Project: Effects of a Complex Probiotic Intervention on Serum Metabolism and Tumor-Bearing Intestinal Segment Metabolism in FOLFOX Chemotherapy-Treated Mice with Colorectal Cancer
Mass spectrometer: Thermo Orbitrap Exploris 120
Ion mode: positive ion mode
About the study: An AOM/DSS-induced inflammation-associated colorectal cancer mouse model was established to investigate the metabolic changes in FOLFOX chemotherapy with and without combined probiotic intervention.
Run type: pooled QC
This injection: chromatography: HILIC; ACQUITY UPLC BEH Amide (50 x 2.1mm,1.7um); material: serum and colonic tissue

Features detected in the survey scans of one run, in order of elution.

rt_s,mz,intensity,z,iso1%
102,199.999,5.3e5,-,-
102,336.138,4.0e5,-,-
102,745.621,3.9e5,-,-
102,88.076,3.8e5,-,-
102,414.321,3.3e5,-,-
102,560.406,2.5e5,-,-
102,379.295,1.2e6,1,24
102,767.545,1.1e6,1,40
102,81.066,1.0e6,-,-
102,167.048,7.5e5,-,-
102,81.290,5.2e5,-,-
102,598.387,4.6e5,1,24
102,81.178,4.2e5,-,-
102,726.056,3.9e5,-,-
102,988.655,3.6e5,1,59
102,81.401,2.6e5,-,-
102,596.372,2.5e5,-,-
103,329.149,2.4e6,1,19
103,264.107,2.2e6,-,-
103,534.392,1.8e6,1,30
103,368.279,1.0e6,-,-
103,715.572,1.0e6,1,33
103,1065.848,5.0e5,2,103
103,152.056,3.5e5,-,-
103,594.345,3.2e5,-,-
103,383.788,3.0e5,-,-
103,770.564,2.9e5,-,-
103,542.358,2.9e5,-,-
104,717.589,2.6e6,1,49
104,723.541,1.6e6,1,37
104,704.513,1.2e6,-,-
104,714.560,1.2e6,2,72
104,532.375,1.2e6,1,31
104,739.513,1.2e6,1,46
104,183.061,1.1e6,-,-
104,722.546,6.2e5,2,100
104,80.618,5.7e5,-,-
104,304.165,4.4e5,-,-
104,522.393,4.2e5,1,32
104,82.393,4.1e5,-,-
104,356.279,4.0e5,-,-
104,302.214,3.5e5,-,-
104,781.550,2.9e5,-,-
104,716.061,2.9e5,-,-
104,391.777,2.8e5,-,-
104,704.064,2.8e5,-,-
104,99.092,2.7e5,-,-
104,89.115,2.4e5,-,-
104,77.951,1.9e6,-,-
104,78.398,1.7e6,-,-
104,410.290,7.3e5,1,30
104,148.042,6.5e5,-,-
104,711.543,3.6e5,1,43
104,761.629,3.5e5,-,-
104,200.996,3.5e5,-,-
104,175.895,3.3e5,-,-
104,727.515,2.6e5,-,-
105,530.359,1.1e6,1,35
105,518.360,9.0e5,1,26
105,590.320,8.0e5,1,37
105,606.293,6.8e5,1,39
105,516.341,5.4e5,-,-
105,532.314,2.6e5,-,-
106,140.002,2.6e6,-,-
106,528.341,2.2e6,1,30
106,184.073,2.2e6,-,-
106,566.322,2.2e6,1,28
106,582.294,2.0e6,1,35
106,87.044,1.7e6,-,-
106,1182.909,7.6e5,1,65
106,1166.881,7.4e5,1,53
106,1049.693,7.2e5,1,68
106,201.087,7.1e5,-,-
106,158.012,5.5e5,-,-
106,154.167,5.4e5,-,-
106,76.618,5.4e5,-,-
106,300.199,4.1e5,-,-
106,510.295,3.4e5,-,-
106,206.077,2.4e5,-,-
106,178.133,3.6e6,1,13
106,111.055,3.4e6,-,-
106,985.699,2.4e6,1,52
106,148.075,1.1e6,-,-
106,971.682,1.0e6,1,52
106,104.992,5.9e5,-,-
106,75.061,5.4e5,-,-
106,973.693,5.4e5,-,-
106,514.328,4.7e5,-,-
106,548.275,4.0e5,-,-
106,366.263,3.9e5,-,-
106,337.237,3.4e5,-,-
106,564.412,3.3e5,-,-
106,1065.686,3.3e5,-,-
106,1033.656,3.0e5,-,-
106,1087.667,2.7e5,-,-
106,98.975,2.7e5,-,-
106,330.263,2.6e5,-,-
107,181.028,3.3e6,-,-
107,1023.676,2.3e6,1,66
107,969.665,1.6e6,1,55
107,1007.643,1.4e6,1,55
107,1009.655,1.0e6,1,50
107,142.035,8.0e5,-,-
107,673.529,7.1e5,-,-
107,955.647,6.6e5,-,-
107,1047.676,5.7e5,1,74
107,1031.642,4.8e5,-,-
107,578.311,3.0e5,-,-
107,542.299,2.6e5,-,-
108,528.307,1.8e6,1,39
108,957.666,9.7e5,1,33
108,538.396,9.5e5,-,-
108,342.264,7.4e5,-,-
108,953.632,5.8e5,1,73
108,951.614,5.7e5,-,-
108,1027.705,5.4e5,1,85
108,309.090,5.1e5,-,-
108,376.222,3.5e5,-,-
108,562.335,3.0e5,-,-
108,628.433,2.9e5,-,-
108,1001.690,2.6e6,1,49
108,530.324,2.3e6,1,28
108,707.435,1.8e6,1,48
108,455.188,1.5e6,-,-
108,594.449,1.3e6,1,44
108,199.001,8.3e5,-,-
108,989.597,7.4e5,1,47
108,558.322,6.3e5,-,-
108,120.087,6.0e5,-,-
108,831.692,5.7e5,-,-
108,829.677,5.5e5,-,-
108,887.564,5.3e5,-,-
108,909.544,4.4e5,-,-
108,967.650,4.1e5,-,-
108,103.069,4.0e5,-,-
108,564.248,3.8e5,-,-
108,116.078,3.4e5,-,-
109,111.055,3.0e6,-,-
109,542.323,3.0e6,1,31
109,999.676,2.8e6,1,51
109,228.097,2.3e6,-,-
109,604.432,2.1e6,1,31
109,975.676,2.0e6,1,50
109,983.642,1.8e6,1,47
109,592.433,1.6e6,1,31
109,481.311,1.4e6,-,-
109,941.637,1.0e6,1,59
109,602.417,9.8e5,-,-
109,627.533,8.7e5,-,-
109,476.313,8.5e5,-,-
109,965.593,7.7e5,1,43
109,949.598,6.1e5,-,-
109,380.147,6.0e5,-,-
109,632.400,5.1e5,-,-
109,691.403,5.1e5,-,-
109,1005.626,4.7e5,-,-
109,747.430,4.7e5,-,-
109,610.408,4.4e5,-,-
109,991.610,4.1e5,-,-
109,570.458,3.8e5,-,-
109,537.402,3.4e5,-,-
109,785.652,2.8e5,-,-
110,600.401,3.3e6,1,40
110,925.602,2.1e6,1,50
110,301.284,2.0e6,1,20
110,979.603,1.5e6,1,47
110,915.618,1.4e6,1,38
110,566.418,1.3e6,1,38
110,516.299,1.3e6,1,33
110,558.295,1.2e6,1,36
110,981.623,9.6e5,1,58
110,598.386,7.9e5,-,-
110,963.582,5.7e5,-,-
110,538.281,5.3e5,-,-
110,1029.719,3.6e5,-,-
110,70.065,2.8e5,-,-
110,412.304,2.8e5,-,-
110,957.626,2.2e6,1,51
110,594.483,2.1e6,1,28
110,519.326,1.9e6,-,-
110,492.307,9.8e5,-,-
110,1013.690,7.4e5,-,-
110,498.288,7.3e5,-,-
110,474.295,7.1e5,-,-
110,500.254,6.9e5,-,-
110,100.179,6.1e5,-,-
110,923.583,5.3e5,-,-
110,505.310,4.2e5,-,-
110,785.586,3.6e5,-,-
111,899.587,3.5e6,1,49
111,574.386,3.4e6,1,35
111,987.675,3.3e6,1,46
111,836.542,3.2e6,1,50
111,933.628,2.5e6,1,42
111,953.588,2.2e6,1,48
111,703.539,1.7e6,1,41
111,889.603,1.1e6,-,-
111,745.586,1.1e6,1,42
111,484.279,1.1e6,-,-
111,564.403,1.1e6,1,35
111,566.307,9.2e5,-,-
111,362.113,8.9e5,-,-
111,939.580,8.4e5,-,-
111,582.376,7.0e5,-,-
111,751.461,6.3e5,-,-
111,382.258,5.9e5,-,-
111,498.414,5.7e5,-,-
111,109.575,5.6e5,-,-
111,328.248,5.3e5,-,-
111,184.077,4.4e5,-,-
111,315.108,4.1e5,-,-
111,554.254,3.3e5,-,-
111,254.117,3.1e5,-,-
112,812.542,3.7e6,1,48
112,590.454,2.8e6,1,34
112,717.553,2.5e6,1,39
112,985.657,1.9e6,1,39
112,578.452,1.6e6,1,41
112,588.342,6.1e5,-,-
112,602.348,6.1e5,-,-
112,840.573,5.6e5,-,-
112,580.467,4.5e5,-,-
112,859.530,4.4e5,-,-
112,490.269,3.9e5,-,-
112,689.522,3.5e5,-,-
112,188.175,2.6e5,-,-
112,959.642,3.2e6,1,55
113,582.424,2.5e6,1,28
113,492.367,1.8e6,1,35
113,788.543,1.8e6,1,34
113,790.556,1.7e6,-,-
113,534.353,1.5e6,-,-
113,947.644,1.1e6,-,-
113,880.587,1.0e6,-,-
113,1073.747,7.0e5,-,-
113,1071.732,6.1e5,-,-
113,316.248,5.9e5,-,-
113,586.327,5.1e5,-,-
113,80.176,3.2e5,-,-
113,393.224,2.8e5,-,-
114,562.422,3.7e6,1,30
114,353.232,3.1e6,1,27
114,1043.700,2.4e6,1,56
114,472.399,1.5e6,-,-
114,852.557,1.2e6,-,-
114,580.408,1.1e6,-,-
114,532.337,9.2e5,-,-
114,490.352,8.5e5,-,-
114,131.094,7.4e5,-,-
114,452.278,5.1e5,-,-
114,227.138,4.6e5,-,-
114,614.385,4.4e5,-,-
114,130.590,4.0e5,-,-
114,554.360,3.3e6,1,46
114,104.107,3.3e6,-,-
114,466.352,2.4e6,1,36
114,732.394,1.8e6,1,44
114,678.349,1.2e6,-,-
114,386.289,8.2e5,-,-
114,480.380,7.6e5,-,-
114,606.367,6.7e5,-,-
114,1041.682,6.6e5,-,-
115,468.368,3.7e6,1,26
115,237.123,2.7e6,1,12
115,138.043,2.1e6,-,-
115,314.145,1.1e6,-,-
115,558.296,1.1e6,-,-
115,380.131,1.0e6,-,-
115,314.232,9.3e5,-,-
115,327.140,8.1e5,-,-
115,342.177,8.1e5,-,-
115,332.096,7.6e5,-,-
116,554.392,2.2e6,1,32
116,506.324,1.5e6,1,50
116,764.419,1.5e6,-,-
116,302.207,1.4e6,-,-
116,438.320,1.3e6,-,-
116,1029.722,1.1e6,-,-
116,1031.739,1.0e6,1,57
116,786.400,9.7e5,-,-
116,505.203,8.8e5,-,-
116,772.386,6.4e5,-,-
116,522.393,3.2e6,-,-
116,963.637,1.6e6,-,-
116,124.086,1.2e6,-,-
116,1016.675,1.2e6,-,-
116,295.165,1.0e6,-,-
116,125.575,9.5e5,-,-
116,110.186,6.7e5,-,-
116,294.070,6.6e5,-,-
116,535.213,5.6e5,-,-
116,636.397,4.7e5,-,-
116,124.084,4.2e5,-,-
116,382.147,4.0e5,-,-
116,83.379,3.8e5,-,-
116,302.232,3.8e5,-,-
116,584.856,3.4e5,-,-
117,975.636,3.6e6,1,38
117,1001.691,1.5e6,-,-
117,127.095,9.3e5,-,-
117,312.216,4.5e5,-,-
118,504.306,2.9e6,1,21
118,267.133,2.6e6,-,-
118,987.675,2.4e6,-,-
118,516.306,1.7e6,-,-
118,520.281,1.7e6,-,-
118,532.279,1.3e6,-,-
118,430.352,1.2e6,-,-
118,120.102,1.1e6,-,-
118,566.427,8.4e5,-,-
118,188.128,7.2e5,-,-
118,492.307,7.0e5,-,-
118,170.117,6.7e5,-,-
118,586.354,6.3e5,-,-
118,153.040,5.9e5,-,-
118,798.437,5.3e5,-,-
118,116.107,4.2e5,-,-
118,275.142,2.2e6,-,-
118,528.342,2.0e6,-,-
118,544.316,1.9e6,-,-
118,977.693,1.8e6,-,-
118,377.145,1.3e6,-,-
118,485.235,1.2e6,-,-
118,512.371,1.1e6,-,-
118,285.082,1.1e6,-,-
118,516.340,9.9e5,-,-
118,137.039,7.0e5,-,-
118,111.091,3.9e5,-,-
119,722.373,3.0e6,1,33
119,935.645,2.2e6,-,-
119,736.424,1.3e6,1,39
119,492.344,1.2e6,1,30
119,490.292,1.1e6,-,-
119,540.413,8.3e5,-,-
119,973.695,5.5e5,-,-
119,532.316,5.1e5,-,-
119,756.391,4.7e5,-,-
119,138.055,3.5e5,-,-
119,811.603,3.2e5,-,-
119,381.310,3.2e5,-,-
120,947.686,3.4e6,1,47
120,476.274,2.2e6,-,-
120,919.610,2.0e6,1,53
120,492.249,1.3e6,-,-
120,560.337,1.2e6,-,-
120,310.201,6.6e5,-,-
120,945.671,5.8e5,-,-
120,379.295,4.2e5,-,-
120,606.871,3.3e5,-,-
120,490.327,3.2e6,1,23
120,506.301,2.2e6,1,23
120,402.321,1.2e6,-,-
120,124.039,1.0e6,-,-
120,510.355,6.6e5,-,-
120,448.317,5.0e5,-,-
120,474.259,3.5e5,-,-
120,562.327,3.2e5,-,-
120,216.063,3.0e5,-,-
120,680.421,3.0e5,-,-
120,787.603,2.5e5,-,-
121,452.312,2.9e6,1,23
121,288.217,2.4e6,1,15
121,905.635,1.2e6,-,-
121,628.382,7.1e5,-,-
121,358.259,7.1e5,-,-
121,486.293,4.8e5,-,-
121,352.115,3.0e5,-,-
122,492.285,3.2e6,1,20
122,478.269,2.7e6,1,27
122,708.394,2.3e6,1,37
122,879.619,1.2e6,-,-
122,650.395,8.0e5,2,58
122,289.150,7.9e5,-,-
122,554.417,6.2e5,-,-
122,422.303,5.6e5,-,-
122,474.297,4.2e5,-,-
122,357.117,4.1e5,-,-
122,174.098,3.5e5,-,-
122,315.109,3.4e5,-,-
122,479.228,2.9e5,-,-
122,212.054,2.7e5,-,-
122,341.143,2.5e5,-,-
122,198.062,1.2e6,-,-
122,127.098,1.1e6,-,-
122,404.142,8.8e5,-,-
122,730.376,5.4e5,-,-
122,552.402,5.2e5,-,-
122,402.206,5.1e5,-,-
122,196.080,5.0e5,-,-
122,426.261,4.1e5,-,-
122,500.251,4.1e5,-,-
122,538.350,3.6e5,-,-
122,410.290,3.0e5,-,-
122,484.277,3.0e5,-,-
122,294.090,2.7e5,-,-
123,426.298,2.2e6,-,-
123,181.028,1.9e6,-,-
123,128.143,9.0e5,-,-
123,672.408,7.2e5,2,68
123,374.229,3.9e5,-,-
